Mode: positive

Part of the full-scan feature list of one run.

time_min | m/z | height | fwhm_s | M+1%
14.85 | 157.082 | 2.9e1 | 14 | -
14.85 | 687.118 | 1.4e1 | 5 | -
14.86 | 468.438 | 2.7e1 | 4 | -
14.86 | 609.177 | 2.3e1 | 8 | -
14.87 | 243.879 | 5.6e1 | 5 | -
14.87 | 650.640 | 3.3e1 | 5 | -
14.87 | 542.185 | 3.2e1 | 8 | -
14.87 | 580.191 | 3.0e1 | 4 | -
14.87 | 352.171 | 4.2e1 | 4 | -
14.87 | 548.494 | 3.6e1 | 9 | -
14.87 | 145.955 | 3.3e1 | 4 | -
14.87 | 552.525 | 3.1e1 | 4 | -
14.87 | 484.476 | 2.8e1 | 8 | -
14.87 | 628.563 | 2.4e1 | 8 | -
14.87 | 625.611 | 1.5e1 | 4 | -
14.88 | 492.453 | 3.1e1 | 5 | -
14.88 | 144.977 | 2.5e1 | 7 | -
14.88 | 490.431 | 2.0e1 | 7 | -
14.88 | 454.417 | 1.6e1 | 4 | -
14.88 | 284.280 | 1.5e1 | 2 | -
14.88 | 631.587 | 1.4e1 | 5 | -
14.88 | 530.228 | 1.4e1 | 4 | -
14.89 | 634.624 | 3.3e1 | 7 | -
14.89 | 591.550 | 2.8e1 | 10 | -
14.89 | 563.526 | 2.0e1 | 6 | -
14.89 | 558.479 | 2.0e1 | 3 | -
14.90 | 466.428 | 2.6e1 | 10 | -
14.90 | 678.653 | 2.5e1 | 9 | -
14.90 | 265.249 | 1.7e1 | 3 | -
14.90 | 452.418 | 1.5e1 | 5 | -
14.90 | 670.616 | 1.5e1 | 3 | -
14.90 | 505.438 | 1.4e1 | 5 | -
14.91 | 582.567 | 4.1e1 | 4 | -
14.91 | 619.576 | 2.5e1 | 5 | -
14.91 | 504.441 | 2.4e1 | 17 | -
14.91 | 690.649 | 1.7e1 | 3 | -
14.92 | 529.240 | 5.9e1 | 11 | -
14.92 | 522.494 | 5.1e1 | 5 | -
14.92 | 566.546 | 4.5e1 | 4 | -
14.92 | 576.534 | 3.5e1 | 20 | -
14.92 | 632.590 | 2.9e1 | 13 | -
14.92 | 302.973 | 4.4e1 | 6 | -
14.92 | 291.604 | 2.4e1 | 8 | -
14.92 | 638.627 | 2.2e1 | 4 | -
14.92 | 535.498 | 1.9e1 | 10 | -
14.93 | 550.513 | 4.7e1 | 4 | -
14.93 | 494.454 | 4.5e1 | 8 | -
14.93 | 485.272 | 4.3e1 | 6 | -
14.94 | 636.625 | 3.8e1 | 4 | -
14.94 | 532.469 | 3.7e1 | 9 | -
14.94 | 145.956 | 3.3e1 | 5 | -
14.94 | 574.515 | 3.2e1 | 9 | -
14.94 | 630.585 | 3.1e1 | 5 | -
14.94 | 582.574 | 3.1e1 | 5 | -
14.94 | 607.585 | 2.8e1 | 9 | -
14.94 | 483.463 | 2.0e1 | 6 | -
14.95 | 529.235 | 5.0e1 | 13 | -
14.95 | 496.468 | 4.3e1 | 13 | -
14.95 | 540.531 | 4.2e1 | 15 | -
14.95 | 602.545 | 3.4e1 | 3 | -
14.95 | 658.601 | 2.7e1 | 7 | -
14.95 | 644.600 | 2.6e1 | 4 | -
14.95 | 687.125 | 1.5e1 | 5 | -
14.95 | 544.181 | 1.5e1 | 4 | -
14.95 | 603.536 | 1.4e1 | 4 | -
14.96 | 522.483 | 5.4e1 | 4 | -
14.96 | 594.581 | 4.5e1 | 7 | -
14.96 | 676.655 | 3.2e1 | 7 | -
14.97 | 546.483 | 3.8e1 | 3 | -
14.97 | 498.483 | 3.7e1 | 8 | -
14.97 | 519.466 | 1.8e1 | 6 | -
14.97 | 609.184 | 1.6e1 | 4 | -
14.98 | 580.565 | 3.7e1 | 4 | -
14.98 | 245.877 | 3.2e1 | 6 | -
14.98 | 670.604 | 1.7e1 | 4 | -
14.98 | 564.537 | 5.0e1 | 8 | -
14.98 | 354.328 | 4.3e1 | 6 | -
14.98 | 142.984 | 2.9e1 | 7 | -
14.98 | 525.506 | 2.8e1 | 7 | -
14.98 | 702.685 | 1.7e1 | 5 | -
14.98 | 337.265 | 1.7e1 | 5 | -
14.99 | 186.976 | 3.7e1 | 11 | -
14.99 | 571.464 | 2.7e1 | 7 | -
15.00 | 606.584 | 4.9e1 | 17 | -
15.00 | 592.565 | 4.5e1 | 21 | -
15.00 | 622.610 | 3.7e1 | 7 | -
15.00 | 554.558 | 3.5e1 | 4 | -
15.00 | 603.555 | 2.3e1 | 7 | -
15.00 | 516.440 | 1.7e1 | 15 | -
15.01 | 339.155 | 7.0e1 | 4 | -
15.01 | 495.455 | 1.7e1 | 3 | -
15.01 | 101.964 | 1.6e1 | 4 | -
15.02 | 157.079 | 4.1e1 | 15 | -
15.02 | 526.524 | 3.5e1 | 6 | -
15.02 | 549.501 | 3.3e1 | 6 | -
15.02 | 544.473 | 2.6e1 | 6 | -
15.02 | 638.634 | 2.3e1 | 5 | -
15.02 | 581.577 | 1.9e1 | 3 | -
15.03 | 536.507 | 6.0e1 | 12 | -
15.03 | 520.470 | 6.0e1 | 21 | -
15.03 | 554.537 | 4.6e1 | 5 | -
15.03 | 512.497 | 3.5e1 | 9 | 46
15.03 | 646.613 | 3.4e1 | 8 | -
15.03 | 666.662 | 2.4e1 | 4 | -
15.03 | 598.612 | 1.5e1 | 4 | -
15.03 | 587.523 | 1.4e1 | 6 | -
15.03 | 243.879 | 6.8e1 | 21 | -
15.03 | 562.524 | 4.8e1 | 4 | -
15.03 | 506.450 | 3.9e1 | 4 | -
15.03 | 648.620 | 3.8e1 | 6 | -
15.03 | 621.598 | 2.2e1 | 5 | -
15.03 | 686.641 | 1.8e1 | 4 | -
15.04 | 550.521 | 5.5e1 | 7 | 46
15.04 | 510.485 | 5.0e1 | 7 | -
15.04 | 223.985 | 4.6e1 | 6 | -
15.04 | 115.962 | 4.3e1 | 10 | -
15.04 | 165.990 | 3.2e1 | 9 | -
15.04 | 146.977 | 2.2e1 | 5 | -
15.04 | 687.635 | 1.6e1 | 6 | -
15.05 | 182.958 | 5.9e1 | 20 | -
15.05 | 630.575 | 4.3e1 | 7 | -
15.05 | 543.188 | 3.0e1 | 6 | -
15.05 | 245.872 | 2.7e1 | 7 | -
15.05 | 583.590 | 1.8e1 | 7 | -
15.05 | 555.564 | 1.7e1 | 8 | -
15.05 | 682.607 | 1.5e1 | 6 | -
15.05 | 528.544 | 1.5e1 | 6 | -
15.05 | 313.900 | 1.4e1 | 4 | -
15.06 | 112.514 | 8.2e1 | 44 | 14
15.06 | 482.463 | 4.8e1 | 13 | -
15.06 | 596.593 | 4.3e1 | 5 | -
15.06 | 492.448 | 3.3e1 | 5 | -
15.06 | 676.648 | 2.9e1 | 5 | -
15.06 | 481.448 | 2.0e1 | 6 | -
15.07 | 508.472 | 6.0e1 | 22 | 42
15.07 | 506.458 | 4.0e1 | 4 | -
15.07 | 648.633 | 4.0e1 | 4 | -
15.07 | 453.775 | 2.2e1 | 7 | -
15.07 | 603.391 | 2.0e1 | 4 | -
15.07 | 645.602 | 2.0e1 | 7 | -
15.07 | 241.880 | 1.4e1 | 9 | -
15.08 | 552.544 | 5.3e1 | 3 | -
15.08 | 142.988 | 4.2e1 | 7 | -
15.08 | 628.567 | 2.4e1 | 5 | -
15.08 | 672.632 | 2.2e1 | 6 | -
15.08 | 337.265 | 2.1e1 | 4 | -
15.08 | 612.534 | 1.8e1 | 6 | -
15.08 | 338.336 | 1.6e1 | 5 | -
15.09 | 548.496 | 5.9e1 | 4 | -
15.09 | 636.617 | 4.1e1 | 7 | -
15.09 | 588.538 | 3.7e1 | 7 | -
15.09 | 591.567 | 2.0e1 | 4 | -
15.09 | 684.611 | 1.7e1 | 6 | -
15.09 | 495.462 | 1.6e1 | 4 | -
15.09 | 138.975 | 3.2e1 | 6 | -
15.09 | 597.615 | 2.0e1 | 3 | -
15.09 | 137.963 | 1.4e1 | 5 | -
15.10 | 560.500 | 4.7e1 | 4 | -
15.10 | 620.594 | 4.4e1 | 7 | -
15.10 | 492.436 | 3.2e1 | 3 | -
15.10 | 570.471 | 1.7e1 | 4 | -
15.11 | 534.489 | 7.2e1 | 10 | -
15.11 | 580.565 | 5.8e1 | 6 | -
15.11 | 494.462 | 4.9e1 | 22 | -
15.11 | 600.531 | 2.8e1 | 7 | -
15.11 | 284.904 | 2.4e1 | 11 | -
15.11 | 507.463 | 1.8e1 | 4 | -
15.12 | 141.977 | 8.4e1 | 6 | -
15.12 | 606.574 | 5.5e1 | 5 | -
15.12 | 518.463 | 4.0e1 | 7 | -
15.12 | 551.517 | 3.0e1 | 4 | -
15.12 | 525.495 | 2.4e1 | 4 | -
15.12 | 547.485 | 1.8e1 | 3 | -
15.13 | 182.961 | 7.5e1 | 8 | -
15.13 | 510.488 | 6.9e1 | 11 | -
15.13 | 223.983 | 5.0e1 | 4 | -
15.13 | 482.451 | 5.0e1 | 5 | -
15.13 | 526.511 | 4.7e1 | 3 | -
15.13 | 602.548 | 4.4e1 | 6 | -
15.13 | 648.616 | 4.3e1 | 5 | -
15.13 | 518.458 | 3.2e1 | 17 | -
15.13 | 559.382 | 2.8e1 | 4 | -
15.13 | 510.385 | 2.3e1 | 8 | -
15.14 | 538.523 | 6.2e1 | 6 | 47
15.14 | 144.980 | 6.0e1 | 19 | -
15.14 | 506.461 | 4.3e1 | 6 | -
15.14 | 662.637 | 3.4e1 | 11 | -
15.14 | 523.492 | 2.8e1 | 4 | -
15.14 | 470.463 | 2.7e1 | 4 | -
15.14 | 558.489 | 3.2e1 | 7 | -
15.15 | 610.613 | 4.1e1 | 10 | -
15.15 | 544.481 | 3.2e1 | 8 | -
15.15 | 571.473 | 3.0e1 | 8 | -
15.15 | 656.593 | 3.0e1 | 3 | -
15.15 | 635.615 | 2.8e1 | 3 | -
15.15 | 507.457 | 2.1e1 | 5 | -
15.16 | 186.977 | 5.8e1 | 19 | -
15.16 | 565.530 | 3.7e1 | 3 | -
15.16 | 572.503 | 3.4e1 | 4 | -
15.16 | 100.955 | 3.2e1 | 5 | -
15.16 | 644.596 | 2.9e1 | 5 | -
15.17 | 550.523 | 7.7e1 | 8 | -
15.17 | 508.466 | 5.8e1 | 4 | -
15.17 | 157.078 | 5.0e1 | 9 | -
15.18 | 592.569 | 6.2e1 | 7 | -
15.18 | 632.589 | 4.9e1 | 10 | -
15.18 | 138.972 | 3.9e1 | 5 | -
15.18 | 117.956 | 2.6e1 | 14 | -
15.18 | 466.416 | 2.5e1 | 4 | -
15.18 | 649.635 | 2.4e1 | 4 | -
15.18 | 143.066 | 2.2e1 | 10 | -
15.18 | 716.673 | 1.7e1 | 4 | -
15.18 | 499.498 | 1.6e1 | 5 | -
15.19 | 620.593 | 5.3e1 | 5 | -
15.19 | 603.547 | 3.0e1 | 6 | -
15.19 | 535.482 | 2.8e1 | 7 | -
15.19 | 103.956 | 2.4e1 | 12 | -
15.19 | 529.225 | 2.3e1 | 12 | -
15.19 | 631.592 | 2.0e1 | 6 | -
15.19 | 101.962 | 1.7e1 | 4 | -
15.20 | 588.531 | 5.5e1 | 7 | -
15.20 | 595.578 | 3.5e1 | 6 | -
15.20 | 563.524 | 3.5e1 | 12 | -
15.20 | 484.469 | 3.4e1 | 3 | -
15.20 | 138.974 | 3.4e1 | 21 | -
15.20 | 531.258 | 3.1e1 | 3 | -
15.20 | 500.497 | 2.1e1 | 5 | -
15.20 | 530.451 | 2.0e1 | 3 | -
15.20 | 471.309 | 5.5e1 | 6 | -
15.20 | 145.952 | 5.2e1 | 45 | -
15.20 | 537.499 | 3.3e1 | 4 | -
15.20 | 453.782 | 2.8e1 | 4 | -
15.20 | 478.425 | 2.6e1 | 10 | -
15.20 | 137.963 | 1.6e1 | 5 | -
15.21 | 538.516 | 7.2e1 | 5 | -
15.21 | 578.548 | 6.3e1 | 10 | 48
15.21 | 630.577 | 4.6e1 | 6 | -
15.21 | 471.326 | 3.8e1 | 5 | -
15.21 | 492.448 | 3.6e1 | 9 | 45
15.21 | 567.553 | 3.1e1 | 5 | -
15.21 | 607.568 | 3.0e1 | 3 | -
15.21 | 337.263 | 2.4e1 | 4 | -
15.21 | 702.677 | 1.9e1 | 5 | 53
15.22 | 574.513 | 5.9e1 | 8 | -
15.22 | 496.473 | 5.1e1 | 17 | -
15.22 | 648.626 | 4.7e1 | 5 | -
15.22 | 551.532 | 3.7e1 | 4 | -
15.22 | 495.463 | 2.6e1 | 8 | -
15.22 | 600.541 | 2.5e1 | 4 | -
15.22 | 284.904 | 2.4e1 | 11 | -
15.22 | 617.580 | 1.9e1 | 9 | -
15.22 | 486.486 | 1.7e1 | 6 | -
15.23 | 608.589 | 6.5e1 | 25 | -
15.23 | 562.523 | 6.5e1 | 6 | -
15.23 | 604.560 | 5.8e1 | 9 | -
15.23 | 525.507 | 2.5e1 | 6 | -
15.23 | 569.561 | 2.4e1 | 5 | -
15.23 | 700.657 | 2.4e1 | 4 | -
15.23 | 167.982 | 1.7e1 | 9 | -
15.24 | 590.555 | 6.6e1 | 5 | -
15.24 | 508.474 | 6.2e1 | 5 | -
15.24 | 369.289 | 5.7e1 | 6 | -
15.24 | 532.480 | 4.5e1 | 9 | -
15.24 | 515.344 | 4.4e1 | 8 | -
15.24 | 506.462 | 4.2e1 | 4 | -
15.24 | 677.671 | 1.8e1 | 3 | -
15.25 | 223.982 | 5.0e1 | 7 | -
15.25 | 646.611 | 4.6e1 | 6 | -
15.25 | 101.504 | 3.9e1 | 18 | -
15.25 | 539.520 | 3.7e1 | 5 | -
15.25 | 511.499 | 2.6e1 | 5 | -
15.25 | 497.470 | 2.3e1 | 4 | -
15.25 | 651.628 | 2.3e1 | 4 | -
15.25 | 110.013 | 2.1e1 | 17 | -
15.25 | 313.895 | 2.0e1 | 10 | -
15.26 | 608.600 | 6.1e1 | 5 | -
15.26 | 622.613 | 5.7e1 | 8 | -
15.26 | 512.507 | 5.7e1 | 17 | -
15.26 | 596.591 | 4.7e1 | 6 | -
15.26 | 101.007 | 3.2e1 | 38 | -
15.26 | 146.980 | 2.9e1 | 4 | -
15.26 | 523.496 | 2.7e1 | 6 | -
15.26 | 670.613 | 2.5e1 | 7 | -
15.26 | 114.012 | 2.2e1 | 21 | -
15.27 | 496.480 | 5.6e1 | 9 | -
15.27 | 544.464 | 2.3e1 | 4 | -
15.27 | 102.084 | 1.4e1 | 7 | -
15.28 | 494.459 | 6.1e1 | 10 | -
15.28 | 560.503 | 5.5e1 | 9 | -
15.28 | 531.250 | 3.5e1 | 5 | -
15.28 | 468.437 | 3.3e1 | 6 | -
15.28 | 579.549 | 3.2e1 | 5 | -
15.28 | 691.677 | 1.7e1 | 6 | -
15.29 | 141.979 | 8.0e1 | 3 | -
15.29 | 602.557 | 4.7e1 | 4 | -
15.29 | 577.530 | 3.8e1 | 5 | -
15.29 | 637.637 | 2.8e1 | 8 | -
15.29 | 633.595 | 2.3e1 | 5 | -
15.29 | 507.465 | 2.1e1 | 6 | -
15.29 | 513.497 | 2.0e1 | 4 | -
15.29 | 481.442 | 1.5e1 | 4 | -
15.30 | 427.291 | 5.3e1 | 3 | -
15.30 | 589.541 | 2.8e1 | 4 | -
15.30 | 226.949 | 1.5e1 | 4 | -
15.31 | 471.316 | 5.2e1 | 7 | -
15.31 | 165.983 | 4.2e1 | 3 | -
15.31 | 537.505 | 3.8e1 | 4 | -
15.31 | 581.574 | 3.4e1 | 4 | -
15.31 | 521.476 | 3.2e1 | 22 | -
15.31 | 623.602 | 3.1e1 | 3 | -
15.31 | 541.529 | 3.0e1 | 7 | -
15.31 | 686.631 | 2.4e1 | 4 | -
15.31 | 571.466 | 2.3e1 | 6 | -
15.31 | 113.512 | 1.4e1 | 7 | -
15.31 | 624.614 | 4.9e1 | 4 | -
15.31 | 676.662 | 3.4e1 | 3 | -
15.31 | 600.529 | 3.3e1 | 4 | -
15.31 | 535.486 | 2.8e1 | 6 | -
15.31 | 628.550 | 2.8e1 | 5 | -
15.31 | 626.532 | 2.3e1 | 3 | -
15.31 | 542.558 | 2.2e1 | 6 | -
15.31 | 643.573 | 2.1e1 | 7 | -
15.32 | 534.495 | 7.1e1 | 2 | -
15.32 | 526.519 | 6.2e1 | 9 | -
15.32 | 614.540 | 3.2e1 | 6 | -
15.32 | 500.512 | 2.0e1 | 5 | -
15.33 | 522.482 | 8.0e1 | 4 | -
15.33 | 616.561 | 5.1e1 | 17 | -
15.33 | 142.988 | 4.1e1 | 17 | -
15.33 | 565.547 | 4.1e1 | 5 | -
15.33 | 612.633 | 2.5e1 | 3 | -
15.33 | 156.986 | 1.9e1 | 11 | -
15.34 | 615.241 | 5.0e1 | 4 | -
15.34 | 563.517 | 4.6e1 | 12 | -
15.34 | 660.630 | 4.5e1 | 15 | -
15.34 | 630.566 | 4.5e1 | 4 | -
15.34 | 688.667 | 3.0e1 | 8 | -
15.34 | 556.556 | 2.4e1 | 5 | -
15.35 | 580.563 | 8.5e1 | 17 | -
15.35 | 484.470 | 3.7e1 | 8 | -
15.35 | 702.687 | 2.2e1 | 4 | -
15.36 | 592.563 | 6.7e1 | 4 | -
15.36 | 618.585 | 5.9e1 | 11 | -
15.36 | 532.473 | 5.2e1 | 5 | -
15.36 | 490.428 | 1.7e1 | 4 | -
15.36 | 100.009 | 5.8e1 | 26 | -
15.36 | 660.636 | 5.2e1 | 9 | -
15.36 | 605.567 | 4.1e1 | 14 | -
15.36 | 619.577 | 3.4e1 | 4 | -
15.36 | 642.574 | 3.3e1 | 4 | -
15.36 | 765.447 | 3.2e1 | 16 | -
15.36 | 645.606 | 2.2e1 | 6 | -
15.36 | 422.343 | 1.9e1 | 5 | -
15.37 | 594.574 | 7.3e1 | 6 | -
15.37 | 644.593 | 4.7e1 | 9 | -
15.37 | 638.651 | 4.2e1 | 7 | -
15.37 | 143.065 | 2.9e1 | 15 | -
15.37 | 337.258 | 1.8e1 | 3 | -
15.38 | 650.636 | 5.9e1 | 14 | -
15.38 | 525.508 | 4.6e1 | 8 | -
15.38 | 595.591 | 3.4e1 | 6 | -
15.38 | 470.459 | 3.4e1 | 10 | -
15.38 | 270.273 | 2.2e1 | 4 | -
15.38 | 103.953 | 2.1e1 | 4 | -
15.38 | 629.573 | 2.0e1 | 6 | -
15.38 | 442.427 | 1.5e1 | 9 | -
15.39 | 590.551 | 7.1e1 | 9 | -
15.39 | 508.473 | 7.1e1 | 15 | -
15.39 | 574.519 | 7.1e1 | 5 | -
15.39 | 511.497 | 3.8e1 | 5 | -
15.39 | 633.606 | 3.7e1 | 5 | -
15.39 | 652.662 | 3.3e1 | 10 | -
15.39 | 720.710 | 2.0e1 | 3 | -
15.39 | 559.495 | 1.9e1 | 4 | -
15.39 | 124.964 | 1.5e1 | 4 | -
15.40 | 548.504 | 8.8e1 | 15 | -
15.40 | 520.474 | 6.7e1 | 16 | -
15.40 | 610.610 | 5.6e1 | 13 | -
15.40 | 678.671 | 3.4e1 | 3 | -
15.40 | 766.465 | 1.9e1 | 3 | -
15.41 | 140.992 | 6.8e1 | 26 | -
15.41 | 646.612 | 5.6e1 | 5 | -
15.41 | 512.508 | 5.4e1 | 4 | -
15.41 | 586.521 | 4.4e1 | 14 | -
15.41 | 676.656 | 4.3e1 | 11 | -
15.41 | 577.529 | 4.2e1 | 6 | -
15.41 | 537.507 | 3.7e1 | 3 | -
15.41 | 518.452 | 3.5e1 | 16 | -
15.41 | 555.550 | 3.3e1 | 14 | -
15.41 | 561.507 | 3.0e1 | 4 | -
15.41 | 101.961 | 1.8e1 | 9 | -
15.42 | 578.550 | 8.1e1 | 8 | -
15.42 | 604.568 | 7.1e1 | 4 | 49
15.42 | 568.566 | 6.6e1 | 3 | -
15.42 | 182.958 | 6.2e1 | 5 | -
15.42 | 506.460 | 4.6e1 | 11 | 37
15.42 | 591.558 | 4.1e1 | 7 | -
15.42 | 497.479 | 3.7e1 | 14 | -
15.42 | 656.596 | 2.8e1 | 4 | -
15.42 | 619.606 | 2.6e1 | 5 | -
